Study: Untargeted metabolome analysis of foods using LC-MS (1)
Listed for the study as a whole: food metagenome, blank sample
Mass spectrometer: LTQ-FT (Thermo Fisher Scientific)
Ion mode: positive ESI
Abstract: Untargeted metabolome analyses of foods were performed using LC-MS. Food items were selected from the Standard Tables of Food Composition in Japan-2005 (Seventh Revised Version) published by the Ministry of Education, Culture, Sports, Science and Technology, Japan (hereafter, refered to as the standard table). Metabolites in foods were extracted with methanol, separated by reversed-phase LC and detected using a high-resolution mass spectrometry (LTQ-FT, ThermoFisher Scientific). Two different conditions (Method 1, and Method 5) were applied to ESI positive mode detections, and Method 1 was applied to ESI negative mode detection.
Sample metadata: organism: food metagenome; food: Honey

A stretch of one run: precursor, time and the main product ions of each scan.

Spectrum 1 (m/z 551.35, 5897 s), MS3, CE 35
    [495.3188,10000]

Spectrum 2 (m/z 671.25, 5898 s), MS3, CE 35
    [221.0270,261]
    [265.1837,431]
    [315.3054,257]
    [329.0587,511]
    [372.7367,398]
    [417.1832,330]
    [419.0417,277]
    [463.1797,1481]
    [567.2490,10000]
    [652.7162,635]

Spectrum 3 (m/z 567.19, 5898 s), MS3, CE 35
    [174.7984,246]
    [250.9319,209]
    [315.2351,399]
    [357.1440,385]
    [359.1025,1868]
    [373.1781,1084]
    [375.5300,391]
    [416.7916,302]
    [419.2767,417]
    [463.2578,10000]
    [479.4626,293]

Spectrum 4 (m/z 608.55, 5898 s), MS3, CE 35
    [495.1983,336]
    [496.2487,2817]
    [551.2198,970]
    [552.2947,10000]

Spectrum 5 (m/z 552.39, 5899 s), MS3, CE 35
    [495.2884,1511]
    [496.2941,10000]

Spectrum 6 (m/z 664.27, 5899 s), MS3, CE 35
    [273.4996,274]
    [496.3474,516]
    [551.6503,2664]
    [552.3903,4768]
    [607.5806,3853]
    [608.4064,10000]

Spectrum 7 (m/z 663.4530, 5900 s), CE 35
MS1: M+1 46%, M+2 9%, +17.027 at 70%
    [495.4806,800]
    [551.4255,5215]
    [607.3187,10000]

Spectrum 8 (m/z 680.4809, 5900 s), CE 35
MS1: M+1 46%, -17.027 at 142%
    [280.1206,2308]
    [287.1413,1229]
    [437.4606,3789]
    [542.2044,1758]
    [545.5953,4648]
    [556.6023,2213]
    [568.3814,2175]
    [592.5211,1231]
    [594.6050,3269]
    [606.2670,2949]
    [630.8234,1198]
    [634.0692,3015]
    [642.2148,5688]
    [653.3132,4070]
    [662.4068,10000]
    [663.4623,7290]

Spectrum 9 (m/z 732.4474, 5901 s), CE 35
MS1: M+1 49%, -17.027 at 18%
    [329.3832,396]
    [390.0994,253]
    [507.2186,986]
    [611.2605,7622]
    [715.2882,10000]

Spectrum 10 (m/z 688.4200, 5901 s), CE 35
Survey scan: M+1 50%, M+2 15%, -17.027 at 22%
    [463.2061,953]
    [567.2422,7876]
    [671.1970,10000]

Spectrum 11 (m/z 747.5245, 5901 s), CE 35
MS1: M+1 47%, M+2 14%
    [266.2830,205]
    [327.3133,576]
    [367.0638,239]
    [464.2830,500]
    [507.5493,342]
    [508.2579,1293]
    [523.3764,535]
    [587.2457,242]
    [611.4948,809]
    [612.3063,1265]
    [634.0776,220]
    [663.3913,10000]
    [685.9833,355]
    [716.1781,338]
    [728.4894,243]
    [729.7161,471]
    [730.6762,489]

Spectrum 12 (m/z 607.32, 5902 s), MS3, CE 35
    [495.2681,2993]
    [551.3773,10000]

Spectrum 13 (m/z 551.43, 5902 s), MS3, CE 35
    [495.3024,10000]

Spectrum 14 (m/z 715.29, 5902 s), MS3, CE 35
    [311.2759,216]
    [479.1930,791]
    [507.1211,1165]
    [592.4634,346]
    [611.2955,10000]
    [697.0787,1142]

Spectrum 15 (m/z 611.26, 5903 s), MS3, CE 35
    [225.1196,561]
    [313.2799,443]
    [373.1592,748]
    [374.7785,259]
    [403.3630,971]
    [417.1163,337]
    [507.3248,10000]
    [566.8939,223]
    [592.9097,488]

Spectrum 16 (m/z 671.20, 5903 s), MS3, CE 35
    [313.2640,789]
    [327.3289,342]
    [357.3916,247]
    [463.2883,2103]
    [477.1569,403]
    [567.2492,10000]

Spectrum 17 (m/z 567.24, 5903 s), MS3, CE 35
    [235.0000,216]
    [326.7105,590]
    [419.4277,1075]
    [463.3239,10000]
    [479.2941,859]

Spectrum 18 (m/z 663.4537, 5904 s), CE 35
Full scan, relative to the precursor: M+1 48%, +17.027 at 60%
    [495.3143,634]
    [551.3542,5347]
    [607.4300,10000]

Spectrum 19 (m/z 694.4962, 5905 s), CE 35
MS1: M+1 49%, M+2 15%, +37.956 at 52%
    [607.4557,875]
    [663.4011,10000]

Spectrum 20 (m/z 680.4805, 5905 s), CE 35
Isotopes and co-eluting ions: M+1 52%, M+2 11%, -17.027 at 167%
    [324.7132,1075]
    [364.3715,1519]
    [372.7706,1908]
    [377.7373,930]
    [398.3367,2703]
    [418.3550,635]
    [424.2682,1152]
    [455.8277,782]
    [590.2255,3750]
    [603.1221,1075]
    [619.7001,2937]
    [636.4377,1593]
    [637.6634,640]
    [644.2462,1609]
    [645.0534,2206]
    [649.4387,782]
    [662.5063,10000]
    [663.4873,2854]

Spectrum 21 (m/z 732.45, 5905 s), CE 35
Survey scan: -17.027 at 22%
    [507.2858,923]
    [520.7102,203]
    [523.1573,423]
    [611.1680,7666]
    [713.5980,235]
    [715.3104,10000]

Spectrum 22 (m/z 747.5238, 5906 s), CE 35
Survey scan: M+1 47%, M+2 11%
    [374.4466,870]
    [401.3186,797]
    [465.2524,1300]
    [507.9732,2328]
    [605.4578,1704]
    [611.0765,446]
    [612.0408,2023]
    [663.3422,10000]
    [689.3326,997]
    [716.2818,1495]
    [730.7180,2119]

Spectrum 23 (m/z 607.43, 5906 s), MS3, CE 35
    [495.2626,2971]
    [550.8107,710]
    [551.4283,10000]

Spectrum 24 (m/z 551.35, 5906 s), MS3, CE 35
    [495.2327,10000]

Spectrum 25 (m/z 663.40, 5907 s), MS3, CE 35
    [495.3832,352]
    [551.2471,4336]
    [607.4145,10000]

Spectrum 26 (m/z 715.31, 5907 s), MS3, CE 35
    [417.2677,528]
    [477.5026,1215]
    [507.0797,653]
    [567.2722,415]
    [611.2928,10000]
    [644.7164,818]

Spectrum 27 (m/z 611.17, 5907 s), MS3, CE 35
    [309.4167,1566]
    [463.1118,1699]
    [507.3125,10000]

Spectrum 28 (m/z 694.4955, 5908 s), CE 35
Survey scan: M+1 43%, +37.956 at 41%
    [607.4254,818]
    [663.4634,10000]

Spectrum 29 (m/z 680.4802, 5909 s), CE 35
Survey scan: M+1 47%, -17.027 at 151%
    [310.2516,1251]
    [327.3227,1699]
    [385.2745,1070]
    [440.7439,992]
    [575.4261,4666]
    [606.4570,3291]
    [622.9669,830]
    [631.6841,5205]
    [643.7730,2191]
    [662.5572,10000]
    [663.5388,6143]
    [665.9551,1954]

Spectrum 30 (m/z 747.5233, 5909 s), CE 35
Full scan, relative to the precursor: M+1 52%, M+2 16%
    [251.0345,593]
    [373.4397,380]
    [404.2887,324]
    [491.2113,845]
    [508.6896,209]
    [527.3818,545]
    [584.7697,291]
    [611.0888,634]
    [612.3312,3994]
    [643.2708,2212]
    [663.4648,10000]
    [715.1509,401]
    [716.7822,978]
    [729.2551,1934]
    [730.4373,1014]

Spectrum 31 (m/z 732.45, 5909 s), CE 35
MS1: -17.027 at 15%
    [313.0266,217]
    [328.8111,212]
    [371.1535,224]
    [419.2850,224]
    [477.3846,419]
    [507.0311,1270]
    [609.5457,335]
    [611.2258,8735]
    [636.1953,217]
    [686.2296,414]
    [700.3120,267]
    [714.7217,5205]
    [715.3899,10000]

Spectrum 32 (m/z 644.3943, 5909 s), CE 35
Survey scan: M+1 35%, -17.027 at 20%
    [419.2971,610]
    [523.1376,6914]
    [627.1578,10000]

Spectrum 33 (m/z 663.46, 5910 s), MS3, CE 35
    [495.2899,650]
    [551.3598,5771]
    [606.8189,652]
    [607.4478,10000]

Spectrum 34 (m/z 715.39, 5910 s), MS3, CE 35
    [373.3372,306]
    [400.9708,646]
    [477.2117,520]
    [505.2392,524]
    [507.3203,364]
    [567.5255,228]
    [611.3334,10000]

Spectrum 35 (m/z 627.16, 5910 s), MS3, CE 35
    [419.0623,10000]
    [477.0314,3328]
    [523.1607,9233]

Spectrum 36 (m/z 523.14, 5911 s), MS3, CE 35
    [176.2773,208]
    [315.1010,1501]
    [419.1742,10000]

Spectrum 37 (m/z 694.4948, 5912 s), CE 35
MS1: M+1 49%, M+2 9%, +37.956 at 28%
    [607.3498,552]
    [663.4809,10000]

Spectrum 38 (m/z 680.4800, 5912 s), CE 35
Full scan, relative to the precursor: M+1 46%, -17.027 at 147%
    [270.0660,2864]
    [283.2843,4668]
    [325.1543,2664]
    [520.2028,3843]
    [533.7591,10000]

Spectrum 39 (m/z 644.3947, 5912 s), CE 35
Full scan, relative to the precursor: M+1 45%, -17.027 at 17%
    [246.9395,222]
    [251.2498,403]
    [325.2874,582]
    [419.1275,1530]
    [523.1083,8848]
    [598.1672,376]
    [608.2558,647]
    [627.1838,10000]

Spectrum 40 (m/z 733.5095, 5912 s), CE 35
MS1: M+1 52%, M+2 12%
    [279.9979,1266]
    [298.2942,267]
    [454.5071,593]
    [504.8877,549]
    [507.4341,432]
    [611.1677,1715]
    [612.2422,10000]
    [714.9656,4414]
    [716.2297,5835]
    [716.8981,2317]

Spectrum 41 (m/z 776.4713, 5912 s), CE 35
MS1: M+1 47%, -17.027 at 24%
    [329.0646,800]
    [507.3972,207]
    [549.1951,229]
    [551.3039,851]
    [611.3461,602]
    [653.2657,248]
    [655.2011,5586]
    [759.2888,10000]

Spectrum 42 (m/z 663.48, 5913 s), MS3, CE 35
    [495.1893,284]
    [500.3731,272]
    [551.3701,3840]
    [606.8350,742]
    [607.4548,10000]

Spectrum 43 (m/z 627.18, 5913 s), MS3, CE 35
    [315.0215,528]
    [419.3251,2266]
    [508.2863,220]
    [523.1613,10000]
    [608.3647,210]

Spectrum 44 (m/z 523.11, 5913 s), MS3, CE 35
    [165.0873,215]
    [177.1027,735]
    [313.1470,329]
    [315.2346,1897]
    [417.2087,335]
    [419.2068,10000]

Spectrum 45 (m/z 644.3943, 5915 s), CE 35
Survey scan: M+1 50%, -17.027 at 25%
    [419.2047,1287]
    [522.6469,541]
    [523.2661,6152]
    [625.9517,292]
    [627.1791,10000]

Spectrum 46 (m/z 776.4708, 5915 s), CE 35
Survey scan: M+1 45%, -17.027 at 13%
    [309.1049,778]
    [311.3582,200]
    [329.3282,1124]
    [417.2798,905]
    [477.1282,591]
    [521.0507,232]
    [551.3890,435]
    [578.8423,231]
    [611.2955,526]
    [635.6281,303]
    [655.3201,10000]
    [671.2820,602]
    [709.5737,319]
    [757.8058,265]
    [759.1835,9932]
    [759.8542,242]

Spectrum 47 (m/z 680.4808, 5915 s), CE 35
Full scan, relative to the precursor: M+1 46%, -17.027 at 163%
    [256.2554,413]
    [258.1843,555]
    [321.1140,1512]
    [336.7806,1036]
    [345.2632,461]
    [457.3367,721]
    [471.4087,1285]
    [520.3180,2170]
    [527.3282,428]
    [561.3492,429]
    [607.3269,699]
    [609.4716,2427]
    [610.9306,2089]
    [637.4105,1604]
    [650.5395,682]
    [663.4852,10000]
    [664.2696,1208]

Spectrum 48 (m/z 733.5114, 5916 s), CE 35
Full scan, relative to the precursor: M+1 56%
    [309.1196,518]
    [330.3614,503]
    [385.2940,234]
    [402.2972,415]
    [451.3768,210]
    [507.2849,845]
    [508.1603,492]
    [511.3107,204]
    [547.2966,440]
    [575.2365,206]
    [611.3674,3911]
    [612.3090,4585]
    [649.8144,256]
    [715.2527,2949]
    [716.2256,10000]

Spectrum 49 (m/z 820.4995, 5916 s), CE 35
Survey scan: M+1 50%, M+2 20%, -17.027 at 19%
    [308.0302,490]
    [319.0805,539]
    [329.2373,1144]
    [383.2810,419]
    [415.4210,878]
    [477.3677,566]
    [479.0174,228]
    [521.2714,2004]
    [551.3336,204]
    [578.8002,1259]
    [587.4196,491]
    [594.7191,924]
    [611.4731,490]
    [655.4559,1021]
    [698.9690,3274]
    [699.6110,3604]
    [803.2892,10000]
    [804.0119,215]

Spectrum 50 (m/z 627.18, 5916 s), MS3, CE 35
    [419.1877,3174]
    [435.3225,326]
    [459.2756,759]
    [523.2374,10000]
    [619.8437,1315]

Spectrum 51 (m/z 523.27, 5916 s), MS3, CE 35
    [209.3500,231]
    [313.3861,479]
    [315.2546,569]
    [419.1823,10000]
    [479.3419,246]
    [504.9133,205]

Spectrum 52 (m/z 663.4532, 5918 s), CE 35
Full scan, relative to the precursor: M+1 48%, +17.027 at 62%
    [495.3356,584]
    [496.1968,311]
    [551.2949,1360]
    [552.4027,5327]
    [607.3092,2729]
    [608.4279,10000]
    [645.4265,242]
    [646.1422,225]

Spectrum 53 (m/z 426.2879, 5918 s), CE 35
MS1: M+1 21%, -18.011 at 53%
    [133.1278,919]
    [149.1665,1827]
    [157.0588,975]
    [167.1391,2084]
    [191.1346,930]
    [221.2637,1316]
    [262.2674,612]
    [287.8933,988]
    [332.2317,1180]
    [333.2659,703]
    [341.3461,658]
    [369.4485,748]
    [380.6797,765]
    [382.2518,748]
    [385.1853,2135]
    [407.4765,2585]
    [408.4050,10000]
    [409.1885,703]

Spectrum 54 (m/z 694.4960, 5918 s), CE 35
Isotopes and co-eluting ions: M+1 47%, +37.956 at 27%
    [608.1976,1464]
    [663.6358,1841]
    [664.3788,10000]

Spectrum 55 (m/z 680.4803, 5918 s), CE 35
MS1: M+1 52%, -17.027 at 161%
    [267.2884,2717]
    [385.3320,1573]
    [557.7532,5708]
    [611.4255,8008]
    [643.2008,2214]
    [645.5298,2218]
    [646.9491,10000]
    [654.1475,1100]
    [662.8392,2128]
    [663.6927,2346]
    [664.4815,3467]

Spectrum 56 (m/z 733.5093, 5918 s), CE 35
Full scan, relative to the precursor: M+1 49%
    [363.1321,202]
    [403.2272,571]
    [418.1295,576]
    [477.1583,721]
    [478.3159,850]
    [507.3984,257]
    [508.1385,1171]
    [531.0503,434]
    [611.2026,4324]
    [612.1224,10000]
    [612.8170,505]
    [640.5704,218]
    [674.3832,345]
    [706.5574,290]
    [715.1066,5454]
    [715.8071,4011]
    [716.4202,5889]

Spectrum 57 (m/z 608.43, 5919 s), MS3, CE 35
    [495.3073,297]
    [496.3318,3179]
    [551.5295,3145]
    [552.3813,10000]

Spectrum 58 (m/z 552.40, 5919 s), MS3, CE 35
    [440.4244,320]
    [495.5804,2200]
    [496.2949,10000]

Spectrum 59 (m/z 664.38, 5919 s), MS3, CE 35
    [496.4962,586]
    [551.4576,1636]
    [552.3983,4175]
    [607.6432,2605]
    [608.4517,10000]

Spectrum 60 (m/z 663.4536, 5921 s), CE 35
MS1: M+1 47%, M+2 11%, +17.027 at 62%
    [495.4996,216]
    [496.3292,523]
    [551.4087,1549]
    [552.4068,3848]
    [607.3329,1776]
    [608.3646,10000]

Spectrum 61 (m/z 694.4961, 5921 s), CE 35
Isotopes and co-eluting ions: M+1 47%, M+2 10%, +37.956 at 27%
    [608.3405,586]
    [663.7764,1930]
    [664.4014,10000]

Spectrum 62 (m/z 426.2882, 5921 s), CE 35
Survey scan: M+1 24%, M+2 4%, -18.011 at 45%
    [165.9107,577]
    [172.8806,758]
    [215.2006,1066]
    [257.1808,1129]
    [263.1316,1565]
    [265.1739,762]
    [276.1870,1190]
    [377.6553,1006]
    [380.2439,1006]
    [382.4656,829]
    [408.3175,10000]

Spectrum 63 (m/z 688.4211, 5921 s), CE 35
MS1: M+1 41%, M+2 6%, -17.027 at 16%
    [222.0932,245]
    [253.1442,227]
    [386.3182,335]
    [463.2617,634]
    [564.8384,861]
    [567.1368,8262]
    [597.8950,298]
    [629.3283,272]
    [659.8906,288]
    [671.2568,10000]

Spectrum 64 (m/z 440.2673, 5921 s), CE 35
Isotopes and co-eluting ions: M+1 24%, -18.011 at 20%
    [139.8368,1350]
    [151.1101,1398]
    [207.2213,1685]
    [237.7877,1462]
    [243.2976,1503]
    [278.1464,1653]
    [339.2487,2520]
    [351.3354,2343]
    [353.2664,4619]
    [357.3304,5352]
    [383.3415,1515]
    [384.2449,4170]
    [392.2103,3545]
    [404.1267,1312]
    [405.0787,2087]
    [421.3493,4519]
    [422.2815,10000]
    [423.0716,1967]

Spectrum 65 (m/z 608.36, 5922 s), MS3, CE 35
    [495.3751,825]
    [496.3420,3213]
    [551.5575,3086]
    [552.4306,10000]

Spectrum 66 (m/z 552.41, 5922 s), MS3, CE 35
    [495.2920,1320]
    [496.3868,10000]

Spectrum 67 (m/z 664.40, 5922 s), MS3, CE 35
    [495.4604,296]
    [496.3452,413]
    [551.4322,1417]
    [552.3972,3657]
    [607.3374,1110]
    [608.4590,10000]

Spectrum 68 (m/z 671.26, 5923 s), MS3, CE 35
    [251.2762,346]
    [269.1760,318]
    [373.1782,288]
    [419.5196,225]
    [463.2359,2708]
    [476.9808,243]
    [565.6605,267]
    [567.2535,10000]
    [618.4051,216]

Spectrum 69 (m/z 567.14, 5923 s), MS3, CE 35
    [248.9974,481]
    [255.2012,585]
    [303.4120,689]
    [313.2605,700]
    [315.1535,201]
    [359.4024,1449]
    [373.2700,563]
    [418.9406,299]
    [463.0638,10000]
    [479.4912,447]

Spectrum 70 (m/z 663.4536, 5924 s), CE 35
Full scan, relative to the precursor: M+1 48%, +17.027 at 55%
    [495.5046,295]
    [496.3721,569]
    [551.4876,1685]
    [552.3396,4360]
    [607.5235,3267]
    [608.4083,10000]

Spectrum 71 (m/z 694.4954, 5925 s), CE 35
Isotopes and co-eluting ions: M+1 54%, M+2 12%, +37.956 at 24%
    [608.4233,588]
    [664.2953,10000]

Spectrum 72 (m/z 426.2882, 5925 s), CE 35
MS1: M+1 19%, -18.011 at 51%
    [123.0465,1138]
    [133.1163,837]
    [135.0565,895]
    [253.1569,724]
    [260.8871,1295]
    [281.0970,1471]
    [292.2493,944]
    [315.2196,809]
    [342.9851,885]
    [349.3682,865]
    [357.0623,2390]
    [363.1803,866]
    [366.2146,1109]
    [373.2493,1802]
    [380.4115,956]
    [390.7976,2465]
    [394.8947,1259]
    [408.2873,10000]

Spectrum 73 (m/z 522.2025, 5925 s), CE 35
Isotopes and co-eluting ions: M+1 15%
    [197.1413,7441]
    [233.1116,6504]
    [325.0745,6890]
    [353.3057,4556]
    [410.3712,10000]
    [449.7588,3608]
    [461.8083,2004]
    [486.5262,1818]
    [504.2994,3823]

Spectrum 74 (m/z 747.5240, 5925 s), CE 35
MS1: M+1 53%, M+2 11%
    [337.2693,691]
    [395.7693,374]
    [398.9050,616]
    [417.3035,641]
    [453.9778,498]
    [470.3911,980]
    [509.5888,1209]
    [528.0533,439]
    [608.4219,811]
    [613.1707,1221]
    [656.8715,515]
    [664.4714,10000]
    [669.2722,665]
    [703.3489,975]
    [706.6076,471]
    [729.6302,508]
    [730.4885,1261]
    [731.7816,679]
